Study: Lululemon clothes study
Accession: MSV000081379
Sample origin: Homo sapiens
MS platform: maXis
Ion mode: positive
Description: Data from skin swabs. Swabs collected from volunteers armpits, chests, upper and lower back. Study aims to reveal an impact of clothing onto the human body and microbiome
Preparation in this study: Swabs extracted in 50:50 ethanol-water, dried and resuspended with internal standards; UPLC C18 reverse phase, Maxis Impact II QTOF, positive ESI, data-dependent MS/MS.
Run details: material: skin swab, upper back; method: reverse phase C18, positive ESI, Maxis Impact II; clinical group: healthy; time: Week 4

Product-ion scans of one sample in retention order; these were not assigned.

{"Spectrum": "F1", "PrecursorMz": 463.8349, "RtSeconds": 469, "mz_array": [81.033, 115.110, 117.093, 173.154, 189.928, 243.284, 247.191, 271.124, 301.726, 311.057, 331.197, 371.230, 383.766, 384.352, 407.314, 419.783, 430.277, 432.788, 444.306, 447.283, 449.236, 455.334, 457.879], "intensity_array": [47, 44, 42, 100, 42, 63, 46, 36, 37, 44, 34, 42, 56, 63, 54, 36, 36, 36, 39, 39, 42, 88, 66]}

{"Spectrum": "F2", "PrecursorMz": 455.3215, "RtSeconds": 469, "mz_array": [81.029, 99.081, 115.075, 115.113, 117.087, 118.916, 159.145, 173.151, 174.155, 175.129, 193.142, 231.193, 233.178, 249.206, 273.190, 288.041, 311.219, 347.287, 369.263, 371.230, 388.270, 412.721, 427.300], "intensity_array": [45, 14, 18, 53, 39, 5, 18, 100, 14, 39, 16, 14, 32, 27, 18, 11, 31, 18, 16, 24, 12, 13, 16]}

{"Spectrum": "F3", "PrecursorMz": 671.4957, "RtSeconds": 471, "mz_array": [117.090, 145.124, 175.133, 246.006, 292.220, 352.794, 412.365, 485.896, 503.377, 545.364, 634.599, 669.470, 669.573], "intensity_array": [84, 70, 70, 62, 100, 46, 54, 59, 89, 41, 54, 54, 41]}

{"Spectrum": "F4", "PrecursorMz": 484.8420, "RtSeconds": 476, "mz_array": [81.033, 115.110, 117.092, 117.122, 121.108, 173.150, 174.157, 175.101, 175.132, 176.133, 177.158, 189.160, 231.208, 233.174, 249.108, 289.252, 291.213, 307.251, 308.258, 311.223, 330.780, 349.264, 371.243, 387.280, 389.252, 391.258, 469.319, 480.546], "intensity_array": [21, 45, 100, 20, 17, 54, 18, 25, 20, 19, 23, 15, 15, 45, 17, 14, 17, 15, 16, 30, 32, 16, 23, 20, 15, 16, 20, 27]}

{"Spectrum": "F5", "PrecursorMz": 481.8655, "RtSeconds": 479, "mz_array": [81.031, 97.101, 99.079, 101.096, 115.113, 116.075, 116.116, 117.092, 118.096, 135.102, 157.116, 173.153, 174.122, 175.134, 177.112, 185.134, 214.110, 214.153, 216.134, 231.195, 233.172, 234.172, 249.187, 289.236, 291.216, 321.744, 349.261, 426.320], "intensity_array": [31, 15, 21, 25, 81, 13, 12, 68, 14, 14, 12, 100, 16, 76, 12, 26, 14, 12, 19, 26, 27, 19, 12, 23, 12, 13, 14, 12]}

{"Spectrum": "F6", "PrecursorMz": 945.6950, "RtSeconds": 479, "mz_array": [97.103, 99.079, 101.101, 115.112, 117.092, 118.090, 159.136, 173.153, 174.155, 175.135, 191.165, 231.192, 232.198, 233.181, 235.094, 235.192, 289.240, 290.252, 307.251, 365.283, 406.330, 424.328, 503.355, 894.241, 931.520, 943.931, 944.014, 945.699], "intensity_array": [7, 7, 8, 17, 14, 7, 8, 100, 16, 17, 16, 32, 14, 9, 8, 8, 10, 7, 12, 10, 8, 11, 8, 7, 9, 10, 14, 13]}

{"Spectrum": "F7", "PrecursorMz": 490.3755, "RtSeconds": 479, "mz_array": [80.948, 81.030, 101.095, 115.112, 139.062, 159.131, 160.907, 173.153, 174.153, 185.131, 189.145, 193.136, 203.112, 214.151, 231.153, 231.190, 269.719, 272.199, 289.238, 307.246, 308.740, 313.183, 347.275, 350.259, 369.260, 387.276, 429.287, 481.870], "intensity_array": [15, 14, 25, 72, 14, 14, 15, 100, 16, 15, 20, 18, 17, 20, 19, 34, 18, 28, 19, 24, 15, 17, 14, 17, 33, 16, 14, 16]}

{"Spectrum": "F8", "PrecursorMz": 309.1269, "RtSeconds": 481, "mz_array": [131.085, 202.870, 238.179, 284.926, 290.174, 296.278, 307.168, 309.131], "intensity_array": [13, 18, 11, 21, 10, 8, 13, 100]}

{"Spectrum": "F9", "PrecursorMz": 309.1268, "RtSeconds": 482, "mz_array": [211.179, 259.829, 277.864, 290.839, 291.261, 293.870, 307.150], "intensity_array": [88, 36, 100, 18, 73, 39, 79]}

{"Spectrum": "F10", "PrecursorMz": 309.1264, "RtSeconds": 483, "mz_array": [149.132, 166.886, 198.921, 223.086, 290.825, 307.167], "intensity_array": [71, 74, 100, 61, 71, 61]}

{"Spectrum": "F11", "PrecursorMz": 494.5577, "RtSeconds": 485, "mz_array": [97.101, 214.162, 252.875, 266.803, 268.301, 270.316, 271.316, 324.950, 342.782, 366.415, 375.039, 378.754, 416.830, 454.765, 479.534, 484.545, 488.287, 490.389, 490.583, 490.980, 491.677, 492.550, 494.564], "intensity_array": [5, 5, 3, 3, 3, 11, 3, 2, 3, 3, 3, 2, 2, 3, 4, 1, 1, 1, 2, 2, 2, 4, 100]}

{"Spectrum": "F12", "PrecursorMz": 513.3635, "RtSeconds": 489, "mz_array": [81.031, 99.084, 101.099, 115.075, 115.112, 117.092, 133.087, 135.103, 173.152, 173.217, 175.130, 177.147, 214.155, 216.131, 231.193, 233.173, 255.157, 289.238, 290.194, 291.216, 369.263, 389.238, 429.283, 430.299, 445.320, 494.657, 506.352, 510.515], "intensity_array": [19, 11, 9, 12, 100, 90, 12, 11, 81, 11, 20, 10, 10, 11, 33, 18, 18, 18, 10, 27, 14, 11, 15, 20, 23, 10, 11, 12]}

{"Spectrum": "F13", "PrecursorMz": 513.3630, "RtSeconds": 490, "mz_array": [81.030, 97.066, 115.073, 115.112, 117.091, 173.154, 174.158, 175.131, 185.112, 185.136, 204.154, 214.152, 231.196, 233.175, 249.208, 289.188, 289.239, 291.214, 307.245, 311.222, 347.300, 349.262, 369.261, 371.239, 387.026, 429.287, 445.312, 485.371], "intensity_array": [38, 10, 14, 81, 70, 100, 12, 43, 9, 12, 10, 15, 49, 37, 11, 9, 13, 16, 10, 11, 10, 12, 20, 19, 10, 23, 18, 10]}

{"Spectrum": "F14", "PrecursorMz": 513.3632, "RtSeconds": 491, "mz_array": [75.045, 81.032, 115.111, 117.090, 135.107, 173.154, 175.131, 177.147, 185.132, 191.167, 231.195, 233.175, 234.180, 243.174, 249.202, 272.706, 289.204, 289.239, 291.222, 291.247, 326.052, 347.291, 371.233, 387.267, 387.294, 407.314, 429.275, 445.096], "intensity_array": [13, 55, 100, 60, 12, 75, 66, 11, 11, 18, 30, 36, 12, 11, 11, 10, 11, 12, 24, 16, 10, 10, 18, 11, 10, 15, 11, 10]}

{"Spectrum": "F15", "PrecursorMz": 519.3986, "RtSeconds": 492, "mz_array": [81.030, 99.073, 101.096, 115.075, 115.111, 116.117, 117.091, 173.124, 173.154, 175.128, 191.154, 214.149, 231.198, 233.174, 251.190, 289.133, 301.224, 355.248, 369.276, 371.220, 423.324, 427.291, 433.231, 438.344, 486.357, 506.341, 512.379, 517.336], "intensity_array": [17, 19, 18, 14, 100, 17, 15, 14, 62, 14, 14, 19, 23, 25, 15, 13, 18, 14, 13, 23, 17, 14, 13, 15, 17, 16, 14, 14]}

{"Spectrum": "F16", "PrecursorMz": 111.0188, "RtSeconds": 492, "mz_array": [92.946, 98.964, 100.014], "intensity_array": [100, 65, 78]}

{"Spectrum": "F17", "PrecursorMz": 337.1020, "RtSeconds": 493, "mz_array": [191.112, 195.175, 227.868, 276.872, 286.771, 319.266, 319.291, 335.239, 337.104], "intensity_array": [19, 12, 12, 9, 12, 9, 11, 12, 100]}

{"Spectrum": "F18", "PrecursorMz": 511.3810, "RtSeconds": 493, "mz_array": [81.038, 99.082, 101.095, 115.075, 115.112, 117.091, 135.098, 159.151, 173.152, 174.156, 176.135, 203.145, 231.195, 233.107, 233.173, 243.175, 249.208, 261.736, 272.197, 289.235, 291.218, 307.256, 334.889, 427.305, 445.327, 474.263, 485.343, 505.340], "intensity_array": [23, 19, 22, 22, 69, 53, 19, 20, 100, 22, 19, 18, 37, 26, 32, 20, 30, 23, 22, 18, 19, 20, 18, 23, 19, 21, 21, 20]}

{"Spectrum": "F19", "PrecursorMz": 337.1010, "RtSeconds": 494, "mz_array": [256.014, 256.798, 256.846, 257.958, 337.105], "intensity_array": [14, 6, 10, 9, 100]}

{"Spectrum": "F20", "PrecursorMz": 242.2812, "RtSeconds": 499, "mz_array": [241.108, 241.213, 241.776, 242.198, 242.284], "intensity_array": [16, 12, 9, 11, 100]}

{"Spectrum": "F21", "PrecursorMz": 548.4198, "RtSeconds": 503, "mz_array": [81.031, 87.045, 101.096, 115.113, 116.115, 117.091, 173.154, 174.159, 189.144, 231.153, 231.192, 233.173, 235.192, 243.170, 243.188, 249.208, 251.177, 255.162, 268.226, 289.240, 301.222, 301.724, 311.205, 327.766, 445.315, 447.290, 450.080, 537.505], "intensity_array": [15, 13, 23, 86, 22, 28, 100, 14, 14, 26, 22, 22, 14, 17, 14, 22, 14, 20, 14, 16, 41, 14, 14, 18, 14, 22, 14, 17]}

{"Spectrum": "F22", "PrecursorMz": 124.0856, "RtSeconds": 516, "mz_array": [104.253, 124.087], "intensity_array": [13, 100]}

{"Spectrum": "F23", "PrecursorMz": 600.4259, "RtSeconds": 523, "mz_array": [81.031, 101.096, 115.075, 115.111, 116.115, 117.092, 173.153, 175.133, 185.130, 193.144, 214.155, 231.193, 232.196, 233.174, 243.176, 249.205, 289.236, 291.217, 301.215, 309.224, 311.216, 369.258, 371.241, 387.272, 429.276, 485.346, 487.328, 545.359], "intensity_array": [26, 12, 10, 93, 18, 53, 100, 41, 13, 8, 33, 26, 10, 52, 10, 13, 18, 21, 8, 8, 14, 8, 8, 12, 11, 9, 8, 8]}

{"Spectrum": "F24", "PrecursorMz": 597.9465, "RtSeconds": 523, "mz_array": [81.032, 99.080, 115.074, 115.111, 117.093, 159.144, 166.132, 173.153, 174.157, 175.131, 185.130, 214.153, 231.194, 233.177, 234.176, 289.238, 347.277, 349.259, 365.283, 369.257, 387.265, 407.304, 423.336, 447.297, 467.309, 485.337, 487.337, 541.384], "intensity_array": [9, 10, 16, 73, 41, 11, 11, 100, 22, 34, 21, 17, 31, 24, 14, 16, 12, 15, 18, 12, 9, 13, 12, 14, 12, 10, 9, 11]}

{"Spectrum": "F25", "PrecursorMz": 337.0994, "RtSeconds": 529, "mz_array": [172.065, 187.103, 337.104], "intensity_array": [21, 17, 100]}

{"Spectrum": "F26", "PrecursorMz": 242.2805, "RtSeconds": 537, "mz_array": [107.080, 123.089, 158.085, 242.283], "intensity_array": [14, 10, 13, 100]}

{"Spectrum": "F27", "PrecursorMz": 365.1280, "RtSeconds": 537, "mz_array": [235.244, 253.109, 319.220, 361.408], "intensity_array": [82, 100, 21, 54]}

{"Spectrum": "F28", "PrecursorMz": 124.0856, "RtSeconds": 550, "mz_array": [83.055, 124.086], "intensity_array": [10, 100]}

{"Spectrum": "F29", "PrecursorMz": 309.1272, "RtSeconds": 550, "mz_array": [82.944, 162.897, 164.906, 275.152, 307.147, 309.130], "intensity_array": [14, 18, 13, 7, 13, 100]}

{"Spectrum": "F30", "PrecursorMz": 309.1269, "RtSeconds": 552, "mz_array": [80.948, 82.937, 139.847, 239.891, 254.865, 270.255, 275.205, 293.218], "intensity_array": [100, 38, 19, 44, 100, 47, 84, 66]}

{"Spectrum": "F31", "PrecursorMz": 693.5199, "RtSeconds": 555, "mz_array": [115.114, 117.090, 173.154, 174.167, 175.136, 214.159, 235.220, 243.180, 269.732, 289.239, 301.231, 301.717, 330.190, 330.237, 356.800, 429.283, 505.353, 544.416, 583.411, 621.415, 647.786, 686.026, 687.527, 690.460, 691.999], "intensity_array": [29, 22, 100, 15, 29, 19, 17, 40, 17, 18, 17, 16, 18, 17, 20, 24, 28, 17, 16, 15, 24, 17, 27, 17, 17]}

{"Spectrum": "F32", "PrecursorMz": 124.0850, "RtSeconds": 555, "mz_array": [123.065, 123.088, 124.019, 124.034, 124.086, 124.112], "intensity_array": [10, 24, 15, 11, 100, 9]}

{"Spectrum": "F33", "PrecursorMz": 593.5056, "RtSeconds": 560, "mz_array": [117.090, 133.098, 159.143, 248.875, 253.981, 262.935, 283.153, 285.810, 286.821, 297.276, 309.121, 310.267, 310.309, 313.266, 337.108, 342.202, 367.287, 377.254, 380.245, 389.242, 407.296, 422.958, 445.263, 487.331, 544.907, 564.374, 590.384, 593.511], "intensity_array": [15, 14, 15, 16, 17, 18, 13, 15, 16, 14, 13, 16, 59, 14, 13, 19, 14, 19, 21, 14, 13, 15, 19, 13, 13, 14, 36, 100]}

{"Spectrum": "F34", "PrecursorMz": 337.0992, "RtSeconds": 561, "mz_array": [107.088, 184.892, 223.140, 241.104, 252.071, 266.988, 279.982, 283.881, 307.813, 318.057, 319.259, 335.185, 335.197, 335.214, 335.315, 337.104], "intensity_array": [11, 9, 12, 11, 7, 8, 7, 2, 5, 9, 8, 11, 4, 10, 9, 100]}

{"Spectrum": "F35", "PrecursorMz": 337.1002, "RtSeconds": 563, "mz_array": [82.946, 293.167, 335.100, 335.155, 335.198], "intensity_array": [75, 100, 43, 64, 79]}

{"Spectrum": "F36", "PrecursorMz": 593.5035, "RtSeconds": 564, "mz_array": [97.063, 116.079, 175.127, 277.128, 310.317, 323.311, 365.139, 389.255, 390.273, 423.914, 428.989, 447.279, 447.308, 459.986, 467.310, 512.880, 554.362, 564.324, 567.341, 593.510], "intensity_array": [9, 16, 14, 10, 13, 10, 10, 9, 10, 9, 8, 13, 12, 14, 14, 12, 13, 9, 12, 100]}

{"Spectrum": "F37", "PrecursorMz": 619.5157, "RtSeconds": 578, "mz_array": [81.035, 90.976, 116.080, 121.100, 135.105, 173.118, 175.138, 227.193, 233.166, 256.161, 271.144, 332.209, 364.007, 429.287, 458.302, 473.978, 495.310, 525.349, 535.329, 554.359, 554.392, 559.548, 563.375, 583.883, 604.059, 616.535, 617.408, 617.925], "intensity_array": [51, 49, 47, 35, 65, 63, 100, 56, 47, 46, 35, 46, 46, 39, 49, 49, 68, 44, 37, 40, 40, 44, 39, 42, 37, 37, 47, 67]}

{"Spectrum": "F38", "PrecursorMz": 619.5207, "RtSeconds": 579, "mz_array": [117.079, 117.118, 184.877, 203.128, 236.243, 282.243, 284.224, 291.222, 322.222, 337.101, 387.002, 396.922, 429.248, 438.782, 468.296, 492.665, 496.336, 505.330, 554.362, 563.387, 573.344, 583.381, 583.891, 612.401, 616.463, 617.416, 617.938, 619.524], "intensity_array": [17, 15, 19, 14, 19, 12, 15, 24, 21, 17, 12, 12, 12, 16, 13, 19, 12, 12, 13, 15, 13, 15, 12, 17, 13, 13, 18, 100]}

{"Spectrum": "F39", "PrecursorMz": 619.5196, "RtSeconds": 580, "mz_array": [116.965, 175.130, 216.939, 236.234, 291.151, 291.212, 297.303, 309.194, 309.327, 337.104, 371.252, 421.174, 438.299, 438.790, 447.291, 473.304, 505.343, 525.349, 526.366, 554.357, 555.365, 559.508, 563.377, 608.764, 617.893, 619.527], "intensity_array": [8, 8, 9, 7, 10, 7, 8, 8, 8, 7, 11, 9, 12, 8, 8, 9, 12, 10, 9, 11, 8, 7, 9, 12, 7, 100]}

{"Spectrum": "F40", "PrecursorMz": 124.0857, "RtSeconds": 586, "mz_array": [123.094, 124.038, 124.088], "intensity_array": [32, 19, 100]}

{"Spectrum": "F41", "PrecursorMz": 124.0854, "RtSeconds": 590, "mz_array": [83.058, 124.086], "intensity_array": [12, 100]}

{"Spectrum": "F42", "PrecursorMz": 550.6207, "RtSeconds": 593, "mz_array": [81.033, 156.983, 173.154, 252.948, 255.294, 268.265, 298.346, 299.347, 307.234, 315.187, 320.866, 322.248, 356.868, 368.832, 384.980, 435.007, 494.564, 508.555, 539.501, 544.527, 544.941, 545.136, 548.233, 548.553], "intensity_array": [100, 50, 74, 16, 74, 66, 84, 32, 74, 47, 29, 66, 26, 82, 47, 39, 55, 39, 76, 42, 26, 47, 55, 66]}

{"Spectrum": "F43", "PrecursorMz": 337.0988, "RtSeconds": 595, "mz_array": [184.892, 231.974, 335.173, 335.216], "intensity_array": [100, 100, 76, 52]}

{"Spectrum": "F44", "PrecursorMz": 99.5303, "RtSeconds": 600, "mz_array": [74.938, 74.950, 76.930, 79.018, 82.016, 88.003, 88.023, 89.026, 91.031, 97.009, 97.028], "intensity_array": [17, 15, 8, 18, 20, 6, 100, 15, 20, 31, 42]}

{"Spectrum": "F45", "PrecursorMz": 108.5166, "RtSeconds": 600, "mz_array": [87.006, 89.011, 98.013, 100.032, 101.013, 105.953], "intensity_array": [100, 71, 62, 40, 88, 42]}
